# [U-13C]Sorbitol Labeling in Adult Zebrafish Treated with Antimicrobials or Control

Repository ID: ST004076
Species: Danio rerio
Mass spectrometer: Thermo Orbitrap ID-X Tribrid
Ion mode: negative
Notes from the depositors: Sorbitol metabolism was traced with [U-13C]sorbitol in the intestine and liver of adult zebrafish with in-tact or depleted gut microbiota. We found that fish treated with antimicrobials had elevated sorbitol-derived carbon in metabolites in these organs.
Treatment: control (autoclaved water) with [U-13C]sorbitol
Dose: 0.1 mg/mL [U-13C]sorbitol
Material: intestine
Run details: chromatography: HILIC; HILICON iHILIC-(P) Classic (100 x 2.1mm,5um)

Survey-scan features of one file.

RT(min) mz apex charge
2.10 531.407 1.3e4 -
2.10 132.923 8.4e3 -
2.10 239.129 7.5e3 -
2.10 128.010 6.5e3 -
2.10 199.134 6.5e3 -
2.10 159.102 5.5e3 -
2.10 138.020 5.1e3 -
2.11 121.031 2.6e4 -
2.11 206.997 2.1e4 -
2.11 117.056 1.9e4 -
2.11 171.139 1.6e4 -
2.11 437.286 9.2e3 -
2.11 88.040 8.5e3 -
2.11 161.046 5.4e3 -
2.11 180.033 2.7e4 -
2.11 180.030 2.3e4 -
2.11 365.106 8.0e3 -
2.11 883.532 7.5e3 -
2.11 201.113 6.5e3 -
2.11 121.041 6.1e3 -
2.12 173.425 2.4e4 -
2.12 227.201 1.5e4 -
2.12 171.066 1.2e4 -
2.12 477.282 1.1e4 -
2.12 147.012 8.8e3 -
2.12 536.305 7.4e3 -
2.12 776.524 6.7e3 -
2.12 172.901 5.9e3 -
2.13 171.102 3.3e4 -
2.13 376.143 2.4e4 -
2.13 791.542 1.9e4 -
2.13 788.523 1.7e4 1
2.13 462.299 1.3e4 -
2.13 310.111 1.0e4 -
2.13 233.154 8.9e3 -
2.13 614.308 8.6e3 -
2.13 865.578 8.1e3 -
2.13 173.045 7.4e3 -
2.13 719.465 7.2e3 -
2.13 78.919 7.2e3 -
